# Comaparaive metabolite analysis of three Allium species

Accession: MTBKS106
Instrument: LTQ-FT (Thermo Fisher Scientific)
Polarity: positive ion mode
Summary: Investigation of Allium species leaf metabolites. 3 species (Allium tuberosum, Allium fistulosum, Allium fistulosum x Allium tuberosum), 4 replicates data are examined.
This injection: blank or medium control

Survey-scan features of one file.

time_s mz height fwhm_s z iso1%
8 394.352 7.8e3 10 - -
8 309.978 5.9e3 9 - -
11 811.890 7.4e3 13 - -
11 553.588 7.4e3 15 - -
12 609.332 6.6e3 10 - -
14 609.314 2.1e4 12 - -
17 376.032 8.9e3 28 - -
17 1123.755 4.2e3 15 - -
21 377.042 1.1e4 18 - -
21 609.211 8.3e3 15 - -
21 810.501 5.9e3 16 - -
21 310.997 5.5e3 22 - -
23 810.794 7.3e3 15 - -
23 609.181 4.5e3 9 - -
26 810.320 9.5e3 15 - -
26 304.634 7.9e3 16 - -
26 553.274 5.8e3 12 - -
27 570.326 3.9e4 37 - -
27 380.032 2.0e4 6 - -
27 312.003 7.2e3 26 - -
27 308.009 6.3e3 15 - -
28 626.346 9.6e3 18 - -
28 1101.771 7.3e3 35 - -
30 415.198 1.7e4 22 - -
30 534.938 8.1e3 13 - -
30 312.005 5.9e3 16 - -
30 829.356 5.4e3 18 - -
31 1217.596 9.3e3 6 - -
31 267.953 6.9e3 9 - -
31 810.258 6.9e3 25 - -
33 1495.681 1.2e4 13 - -
33 810.821 9.8e3 45 - -
33 829.343 7.4e3 12 - -
36 269.948 1.4e4 76 - -
36 1361.708 6.7e3 25 - -
36 1115.092 6.4e3 9 - -
37 810.775 5.3e3 35 - -
39 822.402 8.7e3 32 - -
39 610.316 8.3e3 19 - -
39 609.199 7.1e3 29 - -
40 829.411 5.7e3 21 - -
42 1123.717 1.1e4 28 - -
42 829.856 7.4e3 37 - -
43 310.002 4.1e4 6 - -
43 380.033 2.9e4 10 - -
43 307.989 7.7e3 16 - -
45 310.994 4.8e3 10 - -
46 821.404 1.7e4 47 1 33
46 541.282 1.2e4 46 - -
46 1124.721 6.6e3 12 - -
46 265.950 4.0e3 10 - -
48 235.178 2.6e4 21 - -
49 310.997 7.3e3 16 - -
50 810.321 8.5e3 13 - -
50 810.494 7.3e3 13 - -
50 553.606 6.2e3 16 - -
52 829.375 1.7e4 26 - -
52 553.589 1.1e4 21 - -
52 810.272 9.4e3 12 - -
52 810.550 5.1e3 13 - -
53 380.033 3.3e4 23 - -
53 570.818 6.3e3 19 - -
55 811.388 3.1e4 13 - -
55 313.992 2.5e4 12 - -
55 311.991 1.5e4 21 - -
55 820.405 7.4e3 13 - -
55 535.272 6.9e3 12 - -
56 311.998 2.1e4 7 - -
58 553.931 1.8e4 40 - -
58 821.409 1.7e4 50 2 84
58 311.987 1.0e4 13 - -
58 265.958 5.4e3 12 - -
62 236.184 4.3e4 16 - -
62 309.994 3.4e4 24 - -
62 829.876 9.5e3 26 - -
62 378.028 7.0e3 41 - -
62 811.960 4.4e3 26 - -
64 1101.667 2.7e4 57 - -
64 307.989 8.6e3 35 - -
64 570.311 5.6e3 6 - -
65 1361.207 8.5e3 66 - -
65 1116.022 7.1e3 10 - -
67 1254.540 1.4e4 69 - -
67 985.320 9.2e3 12 - -
68 376.031 7.5e3 23 - -
71 377.042 1.3e4 92 - -
72 313.992 3.5e4 29 - -
72 625.277 3.2e4 34 - -
72 571.330 2.7e4 9 - -
72 811.342 2.5e4 6 - -
72 379.039 1.8e4 72 - -
72 540.604 1.8e4 7 3 77
72 541.282 1.6e4 16 - -
72 1116.561 1.4e4 19 - -
72 810.269 1.3e4 6 - -
72 810.295 1.2e4 28 2 96
72 309.008 1.2e4 15 - -
72 610.317 1.0e4 13 - -
72 1220.568 1.0e4 48 - -
72 609.205 9.0e3 50 - -
72 553.605 9.0e3 18 - -
72 810.240 8.3e3 12 - -
72 609.328 8.1e3 12 - -
72 812.383 6.4e3 7 - -
74 986.312 1.3e4 40 - -
74 1335.875 9.3e3 9 - -
74 818.900 8.9e3 75 - -
75 378.040 7.2e3 86 - -
75 267.947 3.5e3 15 - -
77 309.993 4.2e4 31 1 14
77 380.033 4.1e4 20 - -
77 312.998 3.5e4 54 - -
77 415.449 2.0e4 42 - -
77 415.198 1.8e4 44 - -
77 553.254 1.7e4 43 3 59
77 811.890 1.4e4 48 - -
77 610.244 9.6e3 56 - -
77 1362.773 9.4e3 23 - -
77 553.273 8.8e3 9 - -
77 829.357 7.4e3 18 - -
78 1102.670 2.0e4 47 - -
78 1115.524 9.6e3 42 - -
78 810.807 8.6e3 67 - -
78 810.774 7.1e3 26 - -
80 267.952 4.2e4 10 - -
80 609.220 1.1e4 42 - -
83 829.877 1.1e4 15 - -
83 810.821 8.4e3 9 - -
84 821.398 1.6e4 13 - -
84 812.993 8.3e3 18 - -
84 625.266 5.6e3 9 - -
84 1139.696 5.4e3 10 - -
87 1103.674 9.5e3 35 - -
87 1217.599 8.1e3 6 - -
87 608.268 8.0e3 41 - -
89 267.952 4.0e4 13 - -
91 809.799 6.0e3 16 - -
93 1140.622 6.8e3 18 - -
93 1255.531 6.5e3 6 - -
93 609.349 4.5e3 9 - -
94 235.182 3.5e4 19 - -
94 844.460 1.5e4 41 - -
96 609.194 8.0e3 32 - -
96 829.342 6.6e3 21 - -
96 810.262 5.7e3 12 - -
97 821.404 1.8e4 35 - -
97 310.995 6.6e3 10 - -
99 1101.765 7.6e3 32 - -
99 830.344 6.5e3 15 - -
99 378.029 4.9e3 10 - -
100 236.184 4.5e4 16 - -
100 1102.738 8.6e3 23 - -
102 1220.569 1.4e4 64 - -
102 810.284 1.0e4 18 2 57
103 553.931 2.2e4 13 - -
103 821.899 2.2e4 15 - -
103 541.282 2.0e4 9 - -
103 811.877 1.9e4 18 - -
103 810.324 1.7e4 18 - -
103 1080.222 1.6e4 75 - -
103 1104.710 1.4e4 85 - -
103 1186.656 1.3e4 22 - -
103 810.973 1.3e4 53 - -
103 309.986 1.1e4 48 - -
103 829.411 9.1e3 18 - -
103 829.858 9.0e3 20 - -
103 312.004 6.7e3 16 - -
103 613.276 6.2e3 22 - -
103 829.357 5.3e3 13 - -
105 311.998 1.7e4 16 - -
105 1362.767 9.5e3 15 - -
106 821.407 2.0e4 40 1 61
106 830.895 1.6e4 69 - -
106 829.842 7.5e3 10 - -
108 534.938 1.2e4 23 - -
108 540.940 1.1e4 23 - -
108 1103.673 9.1e3 23 - -
109 1101.733 1.4e4 25 - -
109 1116.561 8.2e3 20 - -
110 1125.653 5.4e3 16 - -
112 304.636 4.2e4 7 - -
112 609.231 1.5e4 20 - -
112 609.219 1.2e4 40 - -
112 609.331 7.5e3 38 - -
113 380.033 3.4e4 18 - -
113 313.992 2.5e4 25 - -
113 415.199 2.2e4 6 - -
113 547.937 1.9e4 12 - -
113 810.301 1.3e4 41 2 86
113 818.398 1.3e4 6 - -
113 820.155 1.0e4 26 - -
113 308.997 8.6e3 12 - -
113 810.272 8.6e3 28 - -
113 810.544 6.6e3 13 - -
113 309.011 3.2e3 12 - -
115 553.932 2.3e4 10 - -
115 268.954 8.5e3 9 - -
115 1217.643 5.1e3 22 - -
116 310.997 7.2e3 21 - -
121 312.999 2.2e4 7 - -
122 810.756 4.3e3 10 - -
124 310.001 4.9e4 19 - -
124 311.998 1.7e4 12 - -
124 553.931 1.4e4 10 - -
124 1124.722 7.9e3 31 - -
125 1362.771 7.2e3 15 - -
125 810.234 6.9e3 10 - -
127 1254.539 1.3e4 9 - -
127 570.819 9.8e3 29 - -
127 1116.024 5.2e3 13 - -
127 1360.711 3.6e3 12 - -
128 811.477 7.8e3 25 - -
130 810.218 5.1e3 26 - -
130 235.173 4.1e3 15 - -
132 311.987 5.7e3 22 - -
134 811.840 4.6e3 13 - -
134 609.190 4.3e3 13 - -
135 1115.091 6.0e3 12 - -
137 415.449 2.5e4 18 - -
137 811.942 2.0e4 7 - -
137 810.482 1.6e4 15 2 85
137 379.039 1.6e4 18 - -
137 609.219 1.3e4 34 - -
137 610.244 7.8e3 50 - -
137 609.204 7.7e3 50 - -
137 1140.623 6.3e3 40 - -
140 1101.768 1.1e4 12 - -
140 810.592 5.0e3 15 - -
141 1081.560 1.0e4 21 - -
143 810.753 4.7e3 19 - -
143 236.177 3.8e3 10 - -
144 821.408 1.5e4 28 1 61
144 810.974 1.5e4 22 - -
144 810.791 1.0e4 9 - -
144 307.989 8.3e3 34 - -
144 1116.023 5.0e3 10 - -
146 1101.667 2.4e4 44 - -
146 609.230 1.1e4 35 - -
146 1185.618 5.5e3 7 - -
147 312.998 2.2e4 13 - -
149 821.900 1.5e4 32 - -
149 376.032 4.4e3 9 - -
150 821.911 1.6e4 104 - -
150 810.271 6.6e3 9 - -
152 986.313 1.5e4 44 - -
152 553.271 6.8e3 22 - -
156 810.983 1.1e4 19 - -
156 1361.208 9.7e3 35 - -
156 829.354 8.3e3 15 - -
157 308.999 6.2e3 26 - -
159 380.032 4.7e4 18 - -
159 540.606 1.7e4 13 3 78
159 818.400 1.6e4 7 - -
159 810.283 1.2e4 38 2 128
159 611.299 1.1e4 34 - -
160 609.313 3.3e4 44 1 36
160 1101.667 3.2e4 26 1 71
160 553.931 2.6e4 31 - -
160 571.329 2.4e4 13 - -
160 829.374 1.9e4 78 2 73
160 830.895 1.9e4 28 - -
160 548.271 1.9e4 54 - -
160 1101.733 1.8e4 15 - -
160 553.254 1.7e4 22 - -
160 379.039 1.6e4 44 - -
160 269.948 1.5e4 85 - -
160 810.320 1.4e4 19 - -
160 579.271 1.3e4 42 - -
160 1115.021 1.3e4 19 2 108
160 1125.656 1.2e4 10 - -
160 608.268 1.2e4 13 - -
160 810.804 1.1e4 85 - -
160 810.513 1.0e4 12 - -
160 810.249 9.2e3 13 - -
160 609.331 7.9e3 37 - -
162 1119.729 1.3e4 19 - -
162 1362.769 1.2e4 15 - -
162 812.993 6.6e3 12 - -
163 1220.568 1.2e4 19 - -
163 820.153 1.2e4 16 - -
163 1218.604 8.1e3 38 - -
163 378.040 7.4e3 6 - -
166 553.931 2.7e4 16 - -
166 810.797 6.5e3 10 - -
168 818.900 6.6e3 31 - -
169 376.032 6.3e3 19 - -
171 265.954 4.9e4 12 - -
171 810.270 7.5e3 23 - -
172 378.029 7.0e3 9 - -
172 626.281 5.5e3 7 - -
173 380.033 3.2e4 26 - -
173 821.407 1.8e4 35 - -
173 810.294 9.5e3 28 - -
173 553.253 9.1e3 16 - -
173 312.004 8.9e3 12 - -
175 236.185 4.7e4 12 - -
175 309.993 2.6e4 15 - -
176 1361.709 6.0e3 15 - -
176 810.253 5.7e3 37 - -
178 810.769 5.6e3 25 - -
181 267.952 4.8e4 10 - -
181 829.877 1.3e4 12 - -
182 811.476 3.5e3 13 - -
184 1254.540 1.4e4 42 1 51
184 1114.593 6.6e3 15 - -
184 810.782 5.5e3 7 - -
185 1217.386 4.1e3 13 - -
187 609.313 2.5e4 15 - -
187 1081.558 1.3e4 18 - -
187 1335.877 1.0e4 31 - -
187 611.310 6.1e3 29 - -
188 311.991 2.4e4 12 - -
188 415.449 1.9e4 12 - -
188 610.244 1.0e4 12 - -
188 553.253 1.0e4 15 - -
188 570.314 6.1e3 10 - -
190 553.931 1.5e4 15 - -
190 1101.770 8.1e3 23 - -
191 1101.667 2.9e4 103 - -
191 609.192 5.5e3 28 - -
193 540.939 8.5e3 26 - -
193 307.989 7.8e3 43 - -
194 810.320 9.3e3 25 - -
194 1080.521 7.0e3 22 - -
194 1140.623 5.4e3 19 - -
194 811.957 4.3e3 13 - -
195 844.461 1.6e4 157 - -
195 1220.571 1.0e4 26 - -
195 1118.688 5.0e3 15 - -
195 235.214 4.8e3 10 - -
198 810.807 7.3e3 34 - -
201 236.181 5.6e3 53 - -
203 304.634 8.5e3 19 - -
203 540.605 7.7e3 35 - -
203 1115.093 5.9e3 9 - -
204 313.992 2.3e4 32 - -
204 266.957 1.2e4 13 - -
204 810.231 6.7e3 13 - -
204 810.780 6.1e3 24 - -
204 265.950 5.7e3 34 - -
204 609.332 5.1e3 10 - -
206 1361.319 5.9e3 15 - -
206 609.189 4.6e3 10 - -
207 1362.771 8.3e3 7 - -
209 310.002 4.0e4 7 - -
209 380.033 3.4e4 37 - -
209 311.990 1.1e4 21 - -
209 820.156 8.0e3 16 - -
209 985.321 7.1e3 13 - -
210 829.876 1.4e4 53 - -
210 818.901 1.0e4 9 - -
210 626.346 6.5e3 21 - -
210 265.956 5.9e3 22 - -
210 570.317 5.8e3 19 - -
212 307.997 4.3e4 12 - -
212 811.388 3.7e4 13 - -
212 313.992 2.8e4 29 - -
212 415.199 2.2e4 12 - -
212 553.932 2.1e4 29 - -
212 811.941 1.5e4 21 - -
212 822.403 8.3e3 12 - -
212 810.499 7.0e3 16 - -
212 378.030 6.8e3 12 - -
212 810.272 6.8e3 22 - -
212 810.519 6.1e3 18 - -
215 376.033 8.3e3 16 - -
215 811.961 5.2e3 10 - -
216 267.952 5.2e4 13 - -
216 613.278 6.9e3 24 - -
216 313.988 3.4e3 12 - -
218 812.994 8.5e3 10 - -
220 1104.710 1.2e4 120 - -
220 810.809 9.2e3 6 - -
220 811.478 7.2e3 22 - -
222 1118.692 3.4e3 13 - -
223 1220.570 1.2e4 49 - -
223 810.282 8.6e3 26 - -
223 608.269 7.6e3 21 - -
223 266.957 7.0e3 32 - -
225 540.605 1.0e4 4 - -
225 415.700 9.6e3 16 - -
225 829.343 6.7e3 25 - -
225 1125.654 5.9e3 43 - -
225 610.726 5.9e3 13 - -
225 810.771 5.8e3 10 - -
225 310.009 5.1e3 22 - -
226 1219.520 6.4e3 25 - -
228 810.295 8.2e3 35 - -
228 1218.609 6.4e3 12 - -
228 1140.620 5.5e3 16 - -
229 818.900 7.0e3 12 - -
231 1080.526 6.0e3 9 - -
232 378.040 7.2e3 40 - -
234 415.449 1.4e4 32 - -
234 609.221 1.1e4 56 - -
235 609.314 2.2e4 29 - -
235 1254.538 9.4e3 9 - -
235 810.823 8.8e3 28 - -
237 307.994 2.7e4 26 - -
237 821.399 1.8e4 38 1 62
